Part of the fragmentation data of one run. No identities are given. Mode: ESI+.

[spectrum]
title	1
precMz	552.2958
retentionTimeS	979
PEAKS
mz 186.026 intensity 269
mz 197.069 intensity 70
mz 212.017 intensity 74
mz 213.049 intensity 171
mz 214.036 intensity 129
mz 217.095 intensity 82
mz 229.034 intensity 955
mz 230.067 intensity 148
mz 241.055 intensity 217
mz 242.064 intensity 125
mz 247.040 intensity 74
mz 256.053 intensity 681
mz 257.030 intensity 1000
mz 258.059 intensity 232
mz 259.018 intensity 86
mz 294.320 intensity 78
mz 295.283 intensity 69
mz 425.248 intensity 76
mz 509.237 intensity 87
mz 533.195 intensity 120
mz 534.320 intensity 120
mz 535.312 intensity 197

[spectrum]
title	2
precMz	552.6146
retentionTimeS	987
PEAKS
mz 197.005 intensity 152
mz 212.009 intensity 157
mz 213.003 intensity 272
mz 229.026 intensity 552
mz 229.990 intensity 148
mz 241.087 intensity 142
mz 243.066 intensity 107
mz 256.015 intensity 877
mz 257.060 intensity 1000
mz 258.056 intensity 239
mz 296.295 intensity 105
mz 324.241 intensity 450
mz 327.155 intensity 176
mz 368.401 intensity 173
mz 380.349 intensity 354
mz 450.253 intensity 127
mz 465.120 intensity 131
mz 493.385 intensity 151
mz 496.404 intensity 211
mz 511.185 intensity 171
mz 526.411 intensity 141
mz 534.322 intensity 283

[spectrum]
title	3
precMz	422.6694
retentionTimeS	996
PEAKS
mz 134.105 intensity 431
mz 135.114 intensity 63
mz 148.137 intensity 74
mz 195.121 intensity 129
mz 239.116 intensity 32
mz 296.286 intensity 158
mz 322.203 intensity 95
mz 323.284 intensity 96
mz 336.264 intensity 1000
mz 337.272 intensity 377
mz 338.255 intensity 80
mz 350.249 intensity 93
mz 351.293 intensity 88
mz 377.244 intensity 66
mz 379.158 intensity 39
mz 404.480 intensity 48

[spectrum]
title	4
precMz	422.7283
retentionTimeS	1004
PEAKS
mz 134.078 intensity 256
mz 148.073 intensity 125
mz 296.271 intensity 43
mz 322.218 intensity 71
mz 323.243 intensity 31
mz 336.225 intensity 1000
mz 337.207 intensity 346
mz 338.297 intensity 77
mz 350.247 intensity 118
mz 351.233 intensity 56
mz 377.140 intensity 33

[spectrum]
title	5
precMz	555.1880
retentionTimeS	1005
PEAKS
mz 227.054 intensity 215
mz 229.058 intensity 185
mz 233.178 intensity 210
mz 257.080 intensity 219
mz 270.252 intensity 276
mz 327.123 intensity 713
mz 328.149 intensity 217
mz 332.304 intensity 228
mz 371.238 intensity 1000
mz 391.773 intensity 374
mz 449.110 intensity 313
mz 469.359 intensity 332
mz 493.360 intensity 302
mz 497.272 intensity 186
mz 511.196 intensity 579
mz 513.241 intensity 255
mz 519.410 intensity 372
mz 528.335 intensity 643
mz 529.522 intensity 374
mz 535.508 intensity 546
mz 537.241 intensity 389
mz 553.352 intensity 826

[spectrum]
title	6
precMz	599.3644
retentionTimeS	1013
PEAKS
mz 177.010 intensity 349
mz 259.063 intensity 352
mz 265.991 intensity 289
mz 284.917 intensity 313
mz 313.137 intensity 369
mz 338.335 intensity 309
mz 371.222 intensity 453
mz 417.330 intensity 528
mz 449.215 intensity 493
mz 467.288 intensity 343
mz 488.491 intensity 316
mz 527.375 intensity 321
mz 554.218 intensity 667
mz 555.253 intensity 1000
mz 556.209 intensity 603
mz 565.336 intensity 693
mz 567.428 intensity 351
mz 578.119 intensity 430
mz 580.357 intensity 455
mz 581.251 intensity 755
mz 582.343 intensity 338
mz 589.215 intensity 400

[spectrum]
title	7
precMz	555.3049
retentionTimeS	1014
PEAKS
mz 214.022 intensity 300
mz 256.029 intensity 306
mz 257.256 intensity 370
mz 297.066 intensity 257
mz 311.325 intensity 448
mz 327.179 intensity 736
mz 330.241 intensity 384
mz 371.217 intensity 1000
mz 381.320 intensity 423
mz 386.741 intensity 409
mz 472.897 intensity 302
mz 485.772 intensity 244
mz 493.037 intensity 240
mz 509.208 intensity 235
mz 510.208 intensity 302
mz 511.246 intensity 681
mz 512.207 intensity 344
mz 525.897 intensity 302
mz 535.433 intensity 968
mz 535.683 intensity 336
mz 538.991 intensity 379
mz 553.284 intensity 403

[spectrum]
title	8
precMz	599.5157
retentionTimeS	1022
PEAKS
mz 283.084 intensity 242
mz 287.116 intensity 247
mz 304.209 intensity 380
mz 316.215 intensity 428
mz 360.241 intensity 251
mz 361.148 intensity 530
mz 371.218 intensity 312
mz 419.297 intensity 250
mz 427.243 intensity 348
mz 428.485 intensity 271
mz 430.930 intensity 568
mz 449.152 intensity 479
mz 458.335 intensity 345
mz 458.806 intensity 509
mz 493.291 intensity 283
mz 507.400 intensity 259
mz 511.035 intensity 239
mz 512.487 intensity 320
mz 545.553 intensity 335
mz 555.193 intensity 1000
mz 555.443 intensity 521
mz 568.959 intensity 319

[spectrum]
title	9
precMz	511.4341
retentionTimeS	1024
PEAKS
mz 171.053 intensity 117
mz 192.834 intensity 110
mz 201.084 intensity 121
mz 256.199 intensity 204
mz 257.270 intensity 112
mz 283.143 intensity 608
mz 309.178 intensity 231
mz 327.222 intensity 1000
mz 368.147 intensity 157
mz 388.991 intensity 123
mz 409.387 intensity 139
mz 411.241 intensity 123
mz 413.116 intensity 119
mz 425.082 intensity 126
mz 436.272 intensity 123
mz 443.101 intensity 108
mz 450.404 intensity 124
mz 453.175 intensity 230
mz 455.296 intensity 209
mz 467.155 intensity 438
mz 493.161 intensity 189
mz 495.408 intensity 261

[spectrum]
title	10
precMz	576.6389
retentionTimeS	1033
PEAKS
mz 296.313 intensity 916
mz 314.353 intensity 204
mz 393.110 intensity 78
mz 405.208 intensity 40
mz 544.416 intensity 136
mz 545.453 intensity 31
mz 558.559 intensity 1000
mz 559.559 intensity 408
mz 560.255 intensity 42
mz 560.567 intensity 185

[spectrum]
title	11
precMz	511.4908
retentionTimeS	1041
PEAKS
mz 256.219 intensity 234
mz 270.303 intensity 151
mz 283.133 intensity 1000
mz 284.138 intensity 171
mz 326.866 intensity 149
mz 327.167 intensity 515
mz 328.198 intensity 190
mz 422.349 intensity 227
mz 429.210 intensity 175
mz 438.022 intensity 141
mz 454.460 intensity 154
mz 455.262 intensity 205
mz 465.240 intensity 219
mz 467.144 intensity 223
mz 467.410 intensity 122
mz 474.272 intensity 113
mz 491.209 intensity 158
mz 492.407 intensity 135
mz 494.400 intensity 249
mz 494.782 intensity 189
mz 495.277 intensity 440
mz 497.178 intensity 122

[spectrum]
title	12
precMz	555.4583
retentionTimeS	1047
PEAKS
mz 284.209 intensity 326
mz 311.178 intensity 559
mz 327.261 intensity 783
mz 339.053 intensity 284
mz 355.209 intensity 362
mz 370.992 intensity 347
mz 401.241 intensity 380
mz 404.710 intensity 299
mz 415.397 intensity 301
mz 430.366 intensity 334
mz 440.304 intensity 366
mz 454.135 intensity 621
mz 496.871 intensity 491
mz 508.012 intensity 285
mz 511.166 intensity 1000
mz 512.183 intensity 340
mz 521.477 intensity 634
mz 525.929 intensity 328
mz 528.251 intensity 498
mz 536.280 intensity 552
mz 538.241 intensity 475
mz 539.289 intensity 529

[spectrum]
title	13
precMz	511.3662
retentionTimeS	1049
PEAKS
mz 213.053 intensity 226
mz 239.005 intensity 200
mz 256.196 intensity 341
mz 283.135 intensity 1000
mz 284.155 intensity 144
mz 296.241 intensity 223
mz 324.219 intensity 504
mz 325.377 intensity 182
mz 327.164 intensity 577
mz 347.188 intensity 151
mz 368.304 intensity 145
mz 377.221 intensity 150
mz 406.429 intensity 142
mz 407.397 intensity 227
mz 423.174 intensity 272
mz 464.967 intensity 146
mz 467.127 intensity 445
mz 468.249 intensity 151
mz 493.236 intensity 261
mz 494.112 intensity 143
mz 494.371 intensity 303
mz 495.381 intensity 189

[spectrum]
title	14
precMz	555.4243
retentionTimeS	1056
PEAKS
mz 255.084 intensity 266
mz 283.042 intensity 378
mz 296.348 intensity 410
mz 311.204 intensity 294
mz 327.113 intensity 660
mz 339.241 intensity 356
mz 361.084 intensity 351
mz 371.028 intensity 383
mz 386.929 intensity 281
mz 388.663 intensity 571
mz 405.105 intensity 263
mz 454.153 intensity 439
mz 469.184 intensity 320
mz 492.251 intensity 259
mz 493.201 intensity 342
mz 513.297 intensity 1000
mz 521.414 intensity 640
mz 524.874 intensity 248
mz 536.401 intensity 239
mz 537.327 intensity 955
mz 538.910 intensity 410
mz 539.318 intensity 502

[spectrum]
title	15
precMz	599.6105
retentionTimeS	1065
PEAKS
mz 225.959 intensity 514
mz 284.959 intensity 367
mz 305.084 intensity 361
mz 333.709 intensity 462
mz 371.109 intensity 528
mz 449.241 intensity 614
mz 470.294 intensity 395
mz 511.198 intensity 738
mz 527.569 intensity 750
mz 542.429 intensity 434
mz 553.520 intensity 505
mz 555.312 intensity 617
mz 561.710 intensity 398
mz 563.116 intensity 465
mz 573.392 intensity 608
mz 575.961 intensity 384
mz 577.615 intensity 688
mz 578.050 intensity 700
mz 580.339 intensity 490
mz 581.367 intensity 923
mz 582.262 intensity 831
mz 583.016 intensity 1000

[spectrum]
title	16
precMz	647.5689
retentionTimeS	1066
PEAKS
mz 235.058 intensity 101
mz 273.088 intensity 39
mz 291.093 intensity 108
mz 329.127 intensity 127
mz 330.098 intensity 31
mz 335.241 intensity 70
mz 337.264 intensity 96
mz 347.138 intensity 182
mz 385.206 intensity 306
mz 386.206 intensity 76
mz 403.233 intensity 49
mz 441.253 intensity 1000
mz 442.302 intensity 178
mz 535.257 intensity 66
mz 591.344 intensity 398
mz 592.348 intensity 200
mz 593.294 intensity 37
mz 643.297 intensity 244
mz 644.232 intensity 70
mz 645.232 intensity 53

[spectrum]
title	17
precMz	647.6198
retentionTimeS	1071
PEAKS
mz 235.025 intensity 134
mz 273.083 intensity 56
mz 291.088 intensity 175
mz 329.158 intensity 181
mz 330.163 intensity 32
mz 335.140 intensity 38
mz 337.238 intensity 107
mz 347.150 intensity 203
mz 385.197 intensity 359
mz 386.191 intensity 83
mz 403.260 intensity 38
mz 423.289 intensity 32
mz 441.272 intensity 1000
mz 442.247 intensity 295
mz 535.295 intensity 66
mz 591.341 intensity 498
mz 592.351 intensity 185
mz 593.318 intensity 37
mz 628.606 intensity 37

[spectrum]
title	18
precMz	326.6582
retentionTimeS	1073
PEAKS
mz 121.066 intensity 75
mz 127.959 intensity 60
mz 184.156 intensity 154
mz 186.217 intensity 1000
mz 191.032 intensity 69
mz 229.147 intensity 73
mz 244.053 intensity 63
mz 257.085 intensity 96
mz 273.085 intensity 71
mz 275.170 intensity 90
mz 279.087 intensity 59
mz 283.078 intensity 70
mz 284.181 intensity 189
mz 284.283 intensity 58
mz 301.116 intensity 70
mz 302.960 intensity 91
mz 305.011 intensity 78
mz 307.227 intensity 94
mz 307.868 intensity 125
mz 312.164 intensity 84
mz 323.398 intensity 119
mz 324.678 intensity 74

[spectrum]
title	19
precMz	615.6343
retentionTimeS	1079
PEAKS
mz 241.122 intensity 102
mz 285.189 intensity 96
mz 317.128 intensity 89
mz 335.210 intensity 119
mz 337.241 intensity 106
mz 339.276 intensity 94
mz 407.348 intensity 76
mz 421.221 intensity 85
mz 447.166 intensity 78
mz 489.324 intensity 99
mz 491.396 intensity 85
mz 505.289 intensity 106
mz 506.317 intensity 73
mz 517.317 intensity 79
mz 523.444 intensity 341
mz 531.275 intensity 83
mz 541.412 intensity 186
mz 542.360 intensity 116
mz 573.439 intensity 88
mz 597.420 intensity 1000
mz 598.425 intensity 473
mz 599.326 intensity 96

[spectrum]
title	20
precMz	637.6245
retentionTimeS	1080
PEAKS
mz 335.084 intensity 219
mz 353.179 intensity 262
mz 357.246 intensity 624
mz 359.162 intensity 574
mz 419.397 intensity 327
mz 467.418 intensity 407
mz 470.099 intensity 258
mz 470.654 intensity 355
mz 471.218 intensity 247
mz 539.123 intensity 365
mz 591.116 intensity 243
mz 594.728 intensity 398
mz 598.087 intensity 229
mz 601.899 intensity 220
mz 618.574 intensity 452
mz 619.480 intensity 277
mz 621.065 intensity 386
mz 621.278 intensity 1000
mz 621.410 intensity 210
mz 622.259 intensity 509
mz 627.866 intensity 352
mz 628.241 intensity 222

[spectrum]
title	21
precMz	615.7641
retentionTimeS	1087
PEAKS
mz 227.141 intensity 64
mz 252.928 intensity 61
mz 256.178 intensity 58
mz 263.178 intensity 78
mz 285.335 intensity 71
mz 337.262 intensity 188
mz 353.278 intensity 59
mz 381.281 intensity 97
mz 397.391 intensity 84
mz 447.415 intensity 156
mz 489.302 intensity 93
mz 503.487 intensity 66
mz 505.363 intensity 187
mz 517.321 intensity 59
mz 523.401 intensity 378
mz 531.415 intensity 93
mz 533.284 intensity 60
mz 541.369 intensity 140
mz 542.302 intensity 64
mz 545.361 intensity 89
mz 597.465 intensity 1000
mz 598.533 intensity 176

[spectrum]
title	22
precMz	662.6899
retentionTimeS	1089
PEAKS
mz 218.068 intensity 247
mz 219.050 intensity 57
mz 259.959 intensity 62
mz 293.054 intensity 58
mz 336.149 intensity 1000
mz 337.100 intensity 73
mz 380.334 intensity 73
mz 449.150 intensity 267
mz 450.223 intensity 53
mz 495.235 intensity 419
mz 496.233 intensity 240
mz 549.259 intensity 886
mz 550.240 intensity 226
mz 551.214 intensity 775
mz 551.376 intensity 147
mz 552.201 intensity 178
mz 607.312 intensity 493
mz 608.228 intensity 137
mz 617.625 intensity 88
mz 644.213 intensity 89
mz 645.522 intensity 100
mz 658.835 intensity 78

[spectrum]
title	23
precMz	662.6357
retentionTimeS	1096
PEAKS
mz 218.041 intensity 86
mz 219.065 intensity 67
mz 336.163 intensity 867
mz 337.078 intensity 159
mz 339.235 intensity 57
mz 354.170 intensity 172
mz 449.241 intensity 303
mz 495.250 intensity 383
mz 496.245 intensity 134
mz 549.254 intensity 755
mz 550.038 intensity 83
mz 550.263 intensity 152
mz 551.254 intensity 1000
mz 552.285 intensity 306
mz 566.272 intensity 59
mz 593.649 intensity 58
mz 604.641 intensity 63
mz 605.366 intensity 62
mz 607.314 intensity 573
mz 638.678 intensity 60
mz 641.201 intensity 66
mz 645.431 intensity 77

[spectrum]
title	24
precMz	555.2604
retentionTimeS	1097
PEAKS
mz 198.024 intensity 563
mz 208.928 intensity 459
mz 361.229 intensity 480
mz 371.246 intensity 394
mz 389.428 intensity 394
mz 442.460 intensity 671
mz 453.804 intensity 358
mz 456.171 intensity 755
mz 473.553 intensity 429
mz 474.954 intensity 468
mz 511.145 intensity 621
mz 512.209 intensity 519
mz 513.398 intensity 735
mz 524.993 intensity 508
mz 528.992 intensity 831
mz 531.026 intensity 416
mz 532.350 intensity 604
mz 533.117 intensity 625
mz 533.472 intensity 337
mz 535.376 intensity 676
mz 537.042 intensity 747
mz 539.000 intensity 1000

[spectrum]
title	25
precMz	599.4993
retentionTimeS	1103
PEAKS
mz 327.115 intensity 306
mz 334.116 intensity 280
mz 412.147 intensity 284
mz 445.991 intensity 457
mz 452.960 intensity 202
mz 485.147 intensity 209
mz 498.523 intensity 199
mz 498.933 intensity 320
mz 500.324 intensity 287
mz 537.152 intensity 332
mz 539.085 intensity 256
mz 540.835 intensity 203
mz 548.241 intensity 498
mz 552.205 intensity 257
mz 552.959 intensity 227
mz 555.202 intensity 1000
mz 557.209 intensity 200
mz 572.590 intensity 206
mz 574.648 intensity 422
mz 580.463 intensity 588
mz 583.116 intensity 493
mz 589.428 intensity 202

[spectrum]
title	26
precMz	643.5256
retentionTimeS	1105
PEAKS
mz 359.179 intensity 359
mz 455.678 intensity 316
mz 493.172 intensity 361
mz 504.897 intensity 371
mz 542.481 intensity 965
mz 578.055 intensity 389
mz 582.511 intensity 530
mz 583.083 intensity 298
mz 596.996 intensity 531
mz 597.340 intensity 321
mz 598.772 intensity 432
mz 599.133 intensity 808
mz 599.362 intensity 462
mz 615.897 intensity 1000
mz 623.363 intensity 309
mz 625.365 intensity 412
mz 626.148 intensity 329
mz 626.486 intensity 369
mz 628.778 intensity 320
mz 633.616 intensity 650
mz 640.053 intensity 306
mz 640.362 intensity 570

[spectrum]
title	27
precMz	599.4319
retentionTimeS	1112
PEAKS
mz 423.304 intensity 261
mz 449.215 intensity 560
mz 455.741 intensity 275
mz 493.064 intensity 406
mz 497.555 intensity 332
mz 523.709 intensity 510
mz 525.461 intensity 1000
mz 529.397 intensity 371
mz 530.960 intensity 443
mz 540.661 intensity 337
mz 551.823 intensity 352
mz 552.059 intensity 361
mz 553.605 intensity 545
mz 555.336 intensity 847
mz 556.844 intensity 671
mz 558.474 intensity 356
mz 569.628 intensity 813
mz 570.647 intensity 337
mz 572.776 intensity 642
mz 578.335 intensity 776
mz 580.022 intensity 457
mz 581.553 intensity 410

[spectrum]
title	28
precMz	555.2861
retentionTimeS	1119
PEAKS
mz 333.084 intensity 340
mz 334.040 intensity 302
mz 455.251 intensity 443
mz 491.194 intensity 352
mz 494.812 intensity 309
mz 495.986 intensity 512
mz 496.412 intensity 489
mz 498.039 intensity 853
mz 501.928 intensity 427
mz 510.616 intensity 320
mz 511.679 intensity 414
mz 516.464 intensity 317
mz 517.705 intensity 460
mz 526.772 intensity 342
mz 529.970 intensity 405
mz 531.054 intensity 487
mz 531.633 intensity 313
mz 533.565 intensity 504
mz 536.758 intensity 309
mz 538.528 intensity 299
mz 538.934 intensity 388
mz 553.662 intensity 1000

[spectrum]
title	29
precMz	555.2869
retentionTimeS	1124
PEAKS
mz 287.053 intensity 644
mz 362.960 intensity 531
mz 402.241 intensity 710
mz 418.928 intensity 554
mz 423.142 intensity 440
mz 441.505 intensity 481
mz 455.166 intensity 432
mz 456.136 intensity 897
mz 473.522 intensity 578
mz 492.676 intensity 711
mz 496.022 intensity 979
mz 496.467 intensity 518
mz 497.167 intensity 1000
mz 511.185 intensity 536
mz 522.303 intensity 476
mz 529.662 intensity 517
mz 533.209 intensity 652
mz 533.940 intensity 555
mz 535.411 intensity 529
mz 539.060 intensity 698
mz 542.241 intensity 508
mz 550.742 intensity 539

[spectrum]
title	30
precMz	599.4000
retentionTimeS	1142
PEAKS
mz 341.397 intensity 435
mz 406.053 intensity 228
mz 426.957 intensity 479
mz 491.850 intensity 282
mz 493.678 intensity 481
mz 500.868 intensity 262
mz 501.058 intensity 251
mz 511.220 intensity 508
mz 513.127 intensity 556
mz 531.588 intensity 334
mz 532.709 intensity 209
mz 536.866 intensity 379
mz 540.022 intensity 272
mz 553.962 intensity 684
mz 554.873 intensity 231
mz 555.273 intensity 1000
mz 562.866 intensity 286
mz 573.428 intensity 270
mz 576.053 intensity 459
mz 580.136 intensity 402
mz 581.335 intensity 653
mz 590.428 intensity 288

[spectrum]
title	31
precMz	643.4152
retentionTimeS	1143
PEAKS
mz 196.083 intensity 408
mz 214.022 intensity 1000
mz 405.209 intensity 142
mz 453.960 intensity 324
mz 529.303 intensity 769
mz 548.773 intensity 104
mz 553.679 intensity 312
mz 556.083 intensity 186
mz 559.127 intensity 596
mz 565.991 intensity 248
mz 569.611 intensity 55
mz 570.866 intensity 884
mz 581.584 intensity 479
mz 581.992 intensity 843
mz 586.524 intensity 639
mz 595.722 intensity 264
mz 605.523 intensity 228
mz 619.798 intensity 71
mz 626.303 intensity 249
mz 635.023 intensity 171
mz 637.959 intensity 877
mz 640.241 intensity 544

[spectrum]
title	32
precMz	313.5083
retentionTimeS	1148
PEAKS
mz 109.114 intensity 1000
mz 110.029 intensity 240
mz 123.072 intensity 288
mz 137.075 intensity 292
mz 146.927 intensity 74
mz 165.178 intensity 190
mz 211.241 intensity 121
mz 213.053 intensity 248
mz 219.271 intensity 58
mz 221.208 intensity 103
mz 232.835 intensity 108
mz 239.147 intensity 557
mz 253.053 intensity 114
mz 254.927 intensity 63
mz 277.116 intensity 404
mz 289.741 intensity 209
mz 296.213 intensity 790
mz 297.146 intensity 142

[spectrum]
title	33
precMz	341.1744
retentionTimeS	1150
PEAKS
mz 107.116 intensity 145
mz 109.063 intensity 1000
mz 111.115 intensity 96
mz 123.146 intensity 77
mz 137.111 intensity 357
mz 149.160 intensity 351
mz 163.146 intensity 212
mz 165.116 intensity 390
mz 176.084 intensity 195
mz 242.835 intensity 214
mz 247.129 intensity 396
mz 247.308 intensity 142
mz 265.268 intensity 351
mz 266.146 intensity 207
mz 283.202 intensity 331
mz 285.178 intensity 230
mz 294.803 intensity 250
mz 295.184 intensity 159
mz 306.989 intensity 86
mz 312.772 intensity 218
mz 322.038 intensity 651
mz 324.334 intensity 243

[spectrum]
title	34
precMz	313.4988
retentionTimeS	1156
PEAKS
mz 102.951 intensity 83
mz 109.021 intensity 55
mz 109.909 intensity 156
mz 111.116 intensity 75
mz 125.040 intensity 104
mz 139.145 intensity 60
mz 151.115 intensity 70
mz 185.147 intensity 139
mz 187.146 intensity 44
mz 189.114 intensity 51
mz 198.991 intensity 206
mz 205.038 intensity 136
mz 215.083 intensity 51
mz 216.115 intensity 68
mz 219.209 intensity 86
mz 219.928 intensity 168
mz 234.084 intensity 129
mz 255.053 intensity 82
mz 257.169 intensity 539
mz 278.022 intensity 54
mz 295.171 intensity 425
mz 296.311 intensity 1000

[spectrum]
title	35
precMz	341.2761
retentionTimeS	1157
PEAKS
mz 109.032 intensity 492
mz 123.084 intensity 506
mz 135.022 intensity 185
mz 153.147 intensity 707
mz 162.896 intensity 298
mz 164.957 intensity 371
mz 177.143 intensity 450
mz 221.053 intensity 238
mz 229.115 intensity 310
mz 244.115 intensity 231
mz 265.272 intensity 432
mz 266.303 intensity 854
mz 267.209 intensity 533
mz 269.241 intensity 208
mz 285.272 intensity 389
mz 286.148 intensity 308
mz 295.960 intensity 587
mz 305.209 intensity 805
mz 321.155 intensity 277
mz 322.053 intensity 326
mz 324.366 intensity 1000
mz 332.053 intensity 389

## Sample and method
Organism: Fungi
Acquired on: amaZon X
Preparation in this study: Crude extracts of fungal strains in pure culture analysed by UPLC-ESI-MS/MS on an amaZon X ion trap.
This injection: method: UPLC-ESI-MS/MS, amaZon X; setting: root endosphere isolate; material: crude extract of pure fungal culture
Dataset: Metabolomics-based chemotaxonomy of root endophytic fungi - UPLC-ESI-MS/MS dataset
